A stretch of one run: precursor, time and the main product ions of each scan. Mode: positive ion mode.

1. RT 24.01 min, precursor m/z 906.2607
<pre>
  147.0659   14
  149.0451   40
  207.0327   11
  221.0848   70
  225.0433   32
  239.0955   18
  266.9996   16
  281.0518   53
  285.0104   27
  295.1039   5
  299.0623   30
  326.9663   6
  341.0185   86
  344.9767   7
  355.0706   100
  359.0293   51
  400.9855   19
  415.0377   19
  418.9961   5
  429.0896   31
  475.0044   5
</pre>

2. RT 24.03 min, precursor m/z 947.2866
<pre>
  383.2265   33
  587.5926   62
  646.8156   40
  693.3380   24
  741.5632   33
  887.7910   93
  888.6441   65
  889.6952   58
  901.9062   41
  902.8420   60
  904.8226   15
  907.6616   35
  908.7220   46
  910.8295   40
  911.6743   28
  921.7205   60
  922.6469   17
  924.5195   16
  928.8497   100
  929.9948   41
  936.6166   28
  938.4936   92
</pre>

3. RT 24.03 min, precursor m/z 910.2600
<pre>
  266.9963   5
  281.0281   9
  282.0652   5
  283.0682   9
  340.9961   12
  341.9941   10
  343.0105   20
  343.9930   6
  355.0725   31
  356.0748   29
  357.0730   46
  358.0568   17
  359.0244   12
  429.0777   43
  430.1295   59
  431.0785   100
  432.0605   46
  433.0498   30
  505.0847   6
  506.0864   5
  892.3792   8
  893.2181   9
</pre>

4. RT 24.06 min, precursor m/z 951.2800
<pre>
  355.1979   47
  535.0412   19
  562.3213   30
  609.3631   23
  649.7932   22
  652.3090   28
  653.1359   69
  669.0665   26
  729.2163   18
  730.0422   36
  788.7859   13
  863.2075   36
  863.9493   60
  891.2263   69
  892.1271   20
  893.0492   17
  907.7501   21
  914.8522   35
  933.6412   24
  934.8784   37
  936.8401   100
  941.7808   18
</pre>

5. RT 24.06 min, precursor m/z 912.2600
<pre>
  283.0455   11
  341.0206   7
  342.0393   12
  342.9910   21
  344.0344   16
  344.9923   13
  355.0734   20
  356.0737   25
  357.0458   54
  358.0391   35
  359.0753   28
  360.0535   10
  361.0042   7
  429.1547   24
  430.1202   41
  431.0934   100
  432.0786   80
  433.0587   85
  434.0616   30
  435.0482   14
  894.1415   10
  895.1733   18
</pre>

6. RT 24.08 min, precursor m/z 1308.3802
<pre>
  281.1861   7
  299.2365   6
  341.1094   5
  342.0492   12
  355.1437   21
  356.3192   9
  429.0237   31
  430.0746   22
  431.2335   16
  503.2739   17
  504.9841   29
  804.0598   7
  863.0469   8
  1021.4609   9
  1203.0095   10
  1222.0192   51
  1223.0928   12
  1245.3718   8
  1260.1804   9
  1261.2532   100
  1275.3848   19
  1293.2638   10
</pre>

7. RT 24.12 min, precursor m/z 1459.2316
<pre>
  1234.0056   8
  1247.2504   7
  1248.1102   14
  1321.1139   6
  1322.1271   23
  1335.9210   100
  1351.1144   4
  1352.0363   23
  1409.2183   5
  1410.1080   26
  1424.0441   11
  1426.0679   9
  1442.2361   7
</pre>

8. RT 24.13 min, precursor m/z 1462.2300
<pre>
  1235.9648   7
  1236.9332   13
  1248.9325   5
  1250.0763   10
  1250.9924   22
  1265.0410   5
  1323.1577   5
  1324.2539   14
  1325.0441   29
  1337.0699   10
  1338.2585   34
  1339.0537   100
  1354.1637   13
  1355.0383   29
  1412.1941   14
  1413.0782   55
  1427.1304   19
  1428.5338   7
  1429.1934   11
  1444.6902   9
  1445.3630   5
</pre>

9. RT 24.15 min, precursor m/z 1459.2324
<pre>
  1161.9769   4
  1235.1300   4
  1236.1155   18
  1249.0948   8
  1250.1538   29
  1264.1553   8
  1323.1251   14
  1324.0518   54
  1336.2632   5
  1337.2738   29
  1338.1584   100
  1353.4484   13
  1354.2473   33
  1411.4266   24
  1412.2682   59
  1426.2101   14
  1427.4268   7
  1428.1923   18
  1443.4330   5
  1444.1799   10
</pre>

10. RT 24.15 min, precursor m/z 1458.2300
<pre>
  1159.0309   8
  1233.0631   14
  1247.0764   31
  1260.8292   4
  1321.0575   50
  1335.0928   100
  1351.1296   31
  1409.0990   66
  1423.1127   11
  1424.4875   5
  1425.2893   13
  1440.9640   8
</pre>

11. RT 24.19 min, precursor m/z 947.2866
<pre>
  555.7368   46
  628.7922   33
  737.8607   24
  772.2449   26
  808.9059   35
  831.3827   24
  837.7979   30
  855.8054   26
  900.7260   40
  904.6541   45
  907.8195   35
  911.7751   100
  912.9425   25
  915.8913   41
  917.8004   65
  920.8389   32
  922.0079   37
  923.7807   44
  929.8954   34
  934.6454   32
  936.9185   41
  943.9149   66
</pre>

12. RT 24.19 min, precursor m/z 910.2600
<pre>
  281.0291   10
  282.1017   6
  283.0785   12
  341.0750   10
  342.0676   9
  342.9689   19
  344.2012   6
  355.1090   37
  356.0787   26
  357.0960   56
  358.1520   19
  359.1425   12
  429.0683   38
  430.0885   51
  431.0924   100
  432.0710   40
  433.1144   36
  505.1660   6
  506.2275   5
  654.2503   4
  893.1203   18
</pre>

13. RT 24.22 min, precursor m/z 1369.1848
<pre>
  1249.0098   18
  1336.3601   17
  1337.0543   100
  1353.0413   15
</pre>

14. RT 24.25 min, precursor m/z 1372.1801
<pre>
  1250.9459   15
  1338.9408   100
  1354.9559   12
</pre>

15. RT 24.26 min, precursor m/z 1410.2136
<pre>
  370.3406   5
  519.5694   13
  550.6674   5
  1040.1741   5
  1041.2778   5
  1062.5964   12
  1144.9420   5
  1234.2051   8
  1235.0713   50
  1248.1122   14
  1269.7499   9
  1307.1556   17
  1321.0847   8
  1323.0696   100
  1326.8654   6
  1351.0271   12
  1395.1686   42
  1395.8505   12
</pre>

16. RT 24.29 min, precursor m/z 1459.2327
<pre>
  1161.1613   9
  1235.0552   20
  1248.3865   7
  1249.1957   30
  1263.1771   6
  1322.9352   57
  1335.1655   6
  1336.4874   28
  1337.1876   100
  1351.6337   4
  1352.9492   31
  1410.2100   10
  1411.1985   56
  1424.6041   9
  1425.2549   26
  1427.3081   10
  1443.2382   8
</pre>

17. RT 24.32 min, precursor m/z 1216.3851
<pre>
  769.7091   15
  860.4835   27
  1040.3712   33
  1054.4657   9
  1071.0774   100
  1098.2809   24
  1127.1907   52
  1131.3800   26
  1177.0941   49
  1178.0465   60
  1188.6185   68
  1192.4458   40
</pre>

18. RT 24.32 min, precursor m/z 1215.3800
<pre>
  620.5999   17
  641.8570   14
  769.6264   13
  891.9272   35
  897.8942   16
  962.6530   20
  972.5574   32
  1039.1400   91
  1053.0985   100
  1059.7622   10
  1127.1251   89
  1130.1442   60
  1132.9399   18
  1154.8516   23
  1156.6871   24
  1162.4801   11
  1176.0481   7
  1198.1010   29
  1210.8033   33
</pre>

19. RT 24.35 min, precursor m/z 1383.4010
<pre>
  281.1171   10
  341.0897   6
  355.0542   50
  356.2705   11
  369.1384   4
  371.0486   5
  429.0655   49
  430.1666   14
  431.1361   19
  445.0928   7
  503.1513   28
  504.1988   12
  505.1295   12
  577.2503   6
  651.1080   4
  652.1862   6
  979.3152   5
  1332.6256   8
  1334.4200   64
  1335.3134   100
  1348.2256   11
  1349.3413   41
</pre>

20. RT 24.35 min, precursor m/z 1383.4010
<pre>
  281.1808   11
  325.0134   14
  341.1277   9
  342.0231   7
  355.0756   55
  356.1443   17
  371.1379   7
  429.1429   51
  430.1711   13
  445.2004   8
  503.0838   29
  504.1047   28
  577.0427   18
  578.3368   7
  1111.3914   5
  1294.9408   6
  1318.3738   14
  1332.8989   25
  1333.8477   100
  1334.4684   85
  1347.2472   6
  1348.3428   38
</pre>

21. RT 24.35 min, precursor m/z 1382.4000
<pre>
  281.0511   5
  325.0622   5
  340.9749   15
  354.9865   49
  429.0206   72
  445.1783   6
  503.1294   39
  577.0740   8
  651.1033   5
  1316.6261   4
  1332.0123   38
  1333.1058   100
  1347.3035   26
</pre>

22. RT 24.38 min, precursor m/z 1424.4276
<pre>
  639.1016   14
  1203.3115   37
  1249.0431   17
  1335.4196   91
  1336.0721   100
  1408.2906   58
  1417.1399   77
</pre>

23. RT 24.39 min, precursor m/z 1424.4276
<pre>
  1054.3820   5
  1158.5502   14
  1160.3929   5
  1174.1053   26
  1188.2996   8
  1241.6478   8
  1247.2167   6
  1248.2609   26
  1262.4034   22
  1334.5774   12
  1336.1836   100
  1337.1848   25
  1358.0632   11
  1370.6365   4
  1372.1819   13
  1389.7113   10
  1405.2321   10
</pre>

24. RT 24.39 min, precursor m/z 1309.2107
<pre>
  1188.3712   5
  1189.0834   19
  1277.0242   100
  1292.9951   17
</pre>

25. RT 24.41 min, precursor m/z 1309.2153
<pre>
  1187.2450   4
  1188.0836   23
  1274.9967   6
  1276.0848   100
  1292.0558   19
</pre>

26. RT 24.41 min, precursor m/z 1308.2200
<pre>
  1099.0724   7
  1113.1891   7
  1187.1033   29
  1275.1428   100
  1290.5946   5
  1291.2648   20
</pre>

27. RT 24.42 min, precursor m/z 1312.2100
<pre>
  1103.1320   4
  1190.2280   7
  1191.0411   21
  1278.9980   100
  1295.0283   23
</pre>

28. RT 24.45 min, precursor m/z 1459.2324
<pre>
  1160.9885   6
  1234.9943   15
  1248.1868   5
  1249.0109   22
  1322.1128   7
  1323.0496   24
  1335.3059   5
  1336.9099   100
  1352.0265   5
  1352.9987   32
  1410.4163   10
  1411.1461   26
  1424.4613   7
  1425.1573   28
  1427.0918   10
  1443.0719   8
</pre>

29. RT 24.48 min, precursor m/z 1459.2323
<pre>
  1159.7891   8
  1234.0667   11
  1247.2618   8
  1248.0055   19
  1262.1887   5
  1320.8914   7
  1322.0270   31
  1335.1685   27
  1336.1273   100
  1351.3842   13
  1352.1039   37
  1409.2896   7
  1410.0248   37
  1423.9854   48
  1425.3663   4
  1426.1842   10
  1441.4861   5
  1442.1733   12
</pre>

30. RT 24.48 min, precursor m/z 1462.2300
<pre>
  1237.1237   13
  1249.2354   6
  1250.1278   10
  1251.1260   26
  1265.2235   11
  1323.2230   7
  1324.4849   15
  1325.2615   31
  1336.8627   18
  1337.5787   7
  1338.6184   64
  1339.2761   100
  1354.5051   16
  1355.2002   51
  1412.3374   13
  1413.2460   37
  1426.7032   20
  1427.3147   40
  1428.2411   6
  1429.1522   13
  1444.6140   9
  1445.2454   10
</pre>

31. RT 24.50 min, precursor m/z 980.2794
<pre>
  147.0659   26
  149.0452   64
  167.0564   6
  207.0330   16
  209.0122   6
  221.0848   94
  225.0434   51
  239.0954   25
  266.9997   18
  281.0519   100
  285.0103   24
  299.0622   62
  326.9685   9
  341.0186   99
  344.9767   11
  355.0707   84
  359.0291   62
  400.9855   15
  415.0377   40
  418.9977   5
  429.0901   20
  475.0028   10
</pre>

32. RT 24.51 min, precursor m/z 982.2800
<pre>
  147.0660   28
  149.0452   80
  207.0328   22
  221.0849   100
  222.0853   20
  225.0434   50
  239.0956   24
  281.0519   95
  282.0523   31
  283.0492   27
  285.0103   26
  299.0623   56
  341.0186   74
  342.0191   35
  343.0168   33
  355.0707   69
  356.0715   29
  357.0688   29
  359.0294   46
  360.0299   20
  361.0270   21
  415.0376   30
</pre>

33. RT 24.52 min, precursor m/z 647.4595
<pre>
  147.1174   2
  189.1645   2
  291.1155   2
  347.1785   8
  348.1819   1
  385.2305   2
  403.2410   2
  441.2932   18
  442.2968   4
  591.3990   5
  592.4026   1
  647.4610   100
</pre>

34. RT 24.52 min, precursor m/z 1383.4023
<pre>
  283.0197   20
  325.1666   15
  355.2624   91
  356.3452   29
  429.1918   70
  430.9810   44
  504.8693   28
  577.1561   51
  727.1758   19
  953.7822   15
  1037.8981   18
  1088.1986   16
  1127.0295   30
  1188.3304   16
  1277.0579   29
  1295.9376   35
  1296.9033   25
  1332.1204   23
  1332.7925   30
  1334.5421   100
  1335.3069   96
  1373.5388   15
</pre>

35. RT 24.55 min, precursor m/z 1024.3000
<pre>
  221.1614   12
  282.0917   42
  355.0155   53
  429.1213   29
  504.0198   32
  578.1790   26
  802.9600   15
  841.0181   34
  937.2418   61
  964.5891   100
  965.7975   40
  989.0291   10
  1007.6830   46
  1015.7061   68
</pre>

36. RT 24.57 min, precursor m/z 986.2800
<pre>
  281.0471   49
  282.0342   39
  283.0410   62
  284.0263   30
  343.0718   29
  355.0205   26
  356.0679   30
  357.0829   48
  358.0754   30
  429.0787   33
  430.0869   52
  431.0586   100
  432.0576   79
  433.0625   61
  434.0849   24
  503.1688   24
  504.1076   32
  505.1097   81
  506.0782   79
  507.1007   56
  508.1427   30
  968.1149   40
</pre>

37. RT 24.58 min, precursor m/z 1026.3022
<pre>
  341.1713   12
  416.1824   11
  429.1372   14
  464.4155   22
  597.1149   13
  753.3709   17
  790.4355   17
  803.8582   37
  804.9885   17
  905.1670   18
  937.1940   15
  937.9992   100
  938.9190   18
  966.8252   12
  976.3771   20
  981.9108   30
  996.7151   18
  1002.5623   13
  1007.9735   31
  1009.1456   38
  1009.8749   24
  1016.6237   8
</pre>

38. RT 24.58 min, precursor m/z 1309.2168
<pre>
  1101.2095   13
  1115.1328   11
  1188.2811   13
  1189.1196   51
  1203.0194   8
  1277.0497   100
  1292.2334   11
  1293.1714   72
</pre>

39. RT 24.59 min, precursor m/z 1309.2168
<pre>
  1026.2710   5
  1100.1710   25
  1114.0463   15
  1187.2545   13
  1188.1832   80
  1201.4080   4
  1202.2574   7
  1221.1370   5
  1275.5691   27
  1276.2047   100
  1277.0068   4
  1291.4929   26
  1292.2820   91
</pre>

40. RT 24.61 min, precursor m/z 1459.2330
<pre>
  1236.0814   4
  1248.0824   4
  1249.2645   8
  1250.1285   15
  1263.3480   7
  1264.1777   21
  1323.4307   6
  1324.0903   16
  1336.3016   6
  1338.0049   100
  1353.2747   8
  1354.1638   21
  1403.5154   5
  1411.2205   4
  1412.1515   24
  1425.4951   9
  1426.1871   38
  1428.0944   10
  1444.1487   9
</pre>

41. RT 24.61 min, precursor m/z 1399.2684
<pre>
  1101.0905   8
  1175.1598   8
  1188.1971   7
  1189.1622   21
  1262.2427   5
  1263.1927   25
  1275.4900   6
  1277.0006   100
  1277.9305   5
  1292.3771   10
  1293.2194   30
  1311.9728   5
  1351.2057   27
  1365.0513   18
  1365.6572   6
  1367.0669   9
  1383.1536   10
</pre>

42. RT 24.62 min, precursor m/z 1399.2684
<pre>
  1086.0814   4
  1100.2317   9
  1114.1992   7
  1173.2441   6
  1174.1991   14
  1187.1666   5
  1188.2806   35
  1202.3400   5
  1261.3346   12
  1262.2367   27
  1274.5281   4
  1275.5507   31
  1276.2566   100
  1291.0934   5
  1292.1240   40
  1350.1976   34
  1363.3485   6
  1364.2664   22
  1365.5336   5
  1366.2694   10
  1382.2556   16
</pre>

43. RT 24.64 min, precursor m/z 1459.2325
<pre>
  1235.2140   6
  1248.1482   5
  1249.1344   22
  1263.2887   17
  1322.1930   5
  1323.2621   19
  1335.3368   4
  1336.5709   38
  1337.3180   100
  1351.6713   7
  1353.0684   34
  1410.3469   5
  1411.2655   23
  1424.6423   21
  1425.3816   36
  1426.5393   5
  1427.3049   12
  1443.1962   14
</pre>

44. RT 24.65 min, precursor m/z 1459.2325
<pre>
  1174.0187   4
  1234.0651   5
  1246.9996   4
  1248.1442   20
  1262.1732   15
  1321.4885   8
  1322.2189   18
  1335.2329   22
  1336.2462   100
  1351.1267   6
  1352.1112   31
  1410.1333   25
  1424.0874   51
  1426.2981   12
  1442.1744   11
</pre>

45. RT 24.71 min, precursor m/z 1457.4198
<pre>
  341.0815   10
  355.0842   60
  356.1448   17
  357.0531   14
  428.9987   67
  430.1213   23
  431.1150   26
  503.1196   29
  504.1612   16
  505.1092   16
  1159.0447   10
  1247.0741   12
  1321.0455   10
  1334.4099   13
  1335.1873   38
  1351.0909   16
  1393.1411   16
  1407.3203   26
  1408.5647   84
  1409.3394   100
  1422.4476   21
  1423.2843   61
</pre>

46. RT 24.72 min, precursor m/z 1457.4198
<pre>
  340.9630   13
  355.0822   36
  356.1125   7
  415.1543   5
  429.1304   71
  430.2007   9
  445.2068   6
  503.2621   17
  504.1049   18
  577.2346   15
  594.0789   6
  652.1075   14
  946.6115   6
  1169.5228   6
  1170.4668   4
  1386.4833   4
  1390.6180   10
  1391.9075   16
  1406.2235   20
  1407.4027   75
  1408.3855   100
  1422.3528   43
</pre>

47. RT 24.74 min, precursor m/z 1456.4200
<pre>
  325.0763   7
  340.9838   12
  355.0422   57
  371.0577   7
  429.1067   52
  503.0977   38
  577.0732   5
  651.2084   5
  1185.3110   5
  1390.9447   7
  1405.2344   11
  1406.0638   21
  1407.0828   100
  1420.7333   15
  1421.3840   25
</pre>

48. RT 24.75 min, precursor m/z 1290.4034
<pre>
  535.0046   23
  611.6620   54
  902.8073   11
  1127.2584   11
  1203.3746   13
  1206.7074   15
  1235.6841   13
  1247.7689   66
  1250.0424   14
  1250.7170   7
  1260.3859   20
  1275.4215   100
  1286.4418   70
</pre>

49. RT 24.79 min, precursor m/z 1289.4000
<pre>
  276.1248   10
  543.6716   27
  1000.7271   7
  1080.3975   29
  1113.2157   100
  1225.5464   23
  1237.5521   12
  1248.9741   27
  1258.3792   91
  1259.1616   22
  1271.9723   77
  1274.6997   69
</pre>

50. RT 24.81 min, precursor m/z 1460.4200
<pre>
  355.1916   7
  371.3345   7
  429.1369   11
  431.1510   8
  432.1137   8
  503.0301   17
  504.1436   8
  577.1511   8
  1226.1886   5
  1249.2115   7
  1262.5439   12
  1335.8096   7
  1337.1183   100
  1352.0327   10
  1353.1305   53
  1408.0659   5
  1410.3171   29
  1411.4407   30
  1424.3643   11
  1425.2046   18
  1427.2728   7
  1443.2557   7
</pre>

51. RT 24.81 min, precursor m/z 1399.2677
<pre>
  1100.9305   9
  1115.2020   5
  1175.1177   8
  1188.1837   7
  1189.1060   21
  1263.0560   13
  1275.4034   5
  1276.9956   100
  1277.8336   5
  1292.2383   5
  1293.1545   37
  1351.0902   23
  1365.2263   24
  1366.6578   4
  1399.2552   5
</pre>

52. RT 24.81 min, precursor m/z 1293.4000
<pre>
  267.0368   9
  281.1415   20
  282.2418   9
  325.0277   9
  325.9932   7
  341.1074   39
  342.2225   19
  355.1523   100
  356.2268   11
  371.1573   66
  371.9987   34
  429.0327   40
  430.1548   23
  445.1213   95
  446.1877   53
  503.3647   12
  504.1720   12
  519.3480   17
  1071.3279   8
  1205.0537   26
  1206.1207   10
  1277.3562   22
</pre>

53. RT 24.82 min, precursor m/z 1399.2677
<pre>
  1100.1935   5
  1174.1598   5
  1188.1674   20
  1262.3063   6
  1274.8655   11
  1276.0752   100
  1291.5060   8
  1292.2405   34
  1349.6074   7
  1350.2865   14
  1364.2639   17
  1366.1141   6
</pre>

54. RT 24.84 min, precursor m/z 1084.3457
<pre>
  237.0609   100
  238.0343   36
  281.1362   7
  311.1723   24
  312.0866   8
  355.1555   12
  371.0662   14
  385.1445   7
  429.1562   6
  430.1325   7
  445.1763   10
  446.1597   9
  459.2122   7
  460.1579   7
  534.2431   7
  607.4260   10
  608.3328   9
  682.2881   9
  756.3571   5
  904.3487   5
  978.3931   5
  1053.5621   6
</pre>

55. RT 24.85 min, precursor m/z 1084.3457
<pre>
  237.0094   100
  281.0588   6
  311.1274   21
  355.1101   12
  371.1942   9
  385.1316   9
  429.1425   9
  445.0392   14
  459.0643   6
  519.0928   5
  533.1824   6
  607.0994   13
  681.1827   11
  755.2662   4
  829.2999   7
  903.2987   6
</pre>

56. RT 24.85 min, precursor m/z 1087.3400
<pre>
  237.0880   100
  238.1102   31
  238.9816   39
  268.0969   8
  283.0568   9
  311.1604   19
  340.9706   9
  355.1074   18
  371.1912   14
  385.2206   11
  446.1678   17
  460.2365   15
  608.2217   11
  609.2404   17
  610.2579   8
  683.3588   9
  684.2562   8
  831.6996   11
  832.3804   11
  905.1810   10
  999.0032   15
  1054.3004   10
</pre>

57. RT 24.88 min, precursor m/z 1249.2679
<pre>
  1041.1151   5
  1054.9253   8
  1129.0743   23
  1142.9825   10
  1201.1533   56
  1217.0304   100
  1233.0573   27
</pre>

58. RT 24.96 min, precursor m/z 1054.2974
<pre>
  147.0659   22
  149.0450   62
  221.0843   89
  225.0428   46
  239.0948   22
  267.0008   21
  281.0515   97
  285.0103   33
  299.0613   60
  321.9582   8
  326.9627   15
  341.0185   69
  355.0704   100
  359.0293   40
  400.9852   17
  415.0356   36
  429.0850   15
  529.8274   8
  574.6754   8
  757.3664   8
  804.1523   8
  1042.2250   8
</pre>

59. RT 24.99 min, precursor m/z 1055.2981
<pre>
  266.9532   13
  269.0157   5
  281.0085   48
  282.1153   16
  283.0343   15
  299.0009   11
  325.0189   6
  340.9677   16
  343.0639   7
  355.0702   100
  356.0390   51
  357.1003   42
  429.0730   49
  430.0902   27
  431.0587   29
  503.0656   31
  504.0970   24
  505.0914   32
  577.1280   6
  578.2120   6
  579.1818   8
  1039.1881   32
</pre>

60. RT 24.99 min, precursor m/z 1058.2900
<pre>
  267.0161   15
  281.0718   32
  282.1151   22
  283.0676   30
  342.1058   11
  343.1196   14
  355.1082   72
  356.0900   71
  357.0541   100
  358.0664   33
  359.0645   16
  429.2162   31
  430.1594   23
  431.1075   43
  432.1681   19
  433.1198   12
  503.1381   16
  504.1553   33
  505.1552   39
  506.1082   19
  507.1837   20
  1041.2219   38
</pre>

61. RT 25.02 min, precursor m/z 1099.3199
<pre>
  877.3381   23
  916.9897   5
  1039.6545   77
  1040.8988   20
  1057.8358   15
  1076.8604   72
  1080.4392   7
  1084.5299   6
  1099.3314   100
</pre>

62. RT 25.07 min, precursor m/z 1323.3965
<pre>
  163.0617   4
  207.0694   8
  223.0636   11
  237.0798   100
  238.0801   21
  239.0762   11
</pre>

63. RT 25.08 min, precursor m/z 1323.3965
<pre>
  163.0598   5
  207.0684   9
  223.0637   13
  225.0443   5
  237.0798   100
  238.0801   18
  311.0987   5
</pre>

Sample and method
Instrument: LTQ Velos ETD
Preparation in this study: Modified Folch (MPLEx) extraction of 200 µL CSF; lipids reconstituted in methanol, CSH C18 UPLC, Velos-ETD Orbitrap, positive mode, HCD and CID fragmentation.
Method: lipidomics LC-MS/MS positive mode
Run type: pooled QC
Title: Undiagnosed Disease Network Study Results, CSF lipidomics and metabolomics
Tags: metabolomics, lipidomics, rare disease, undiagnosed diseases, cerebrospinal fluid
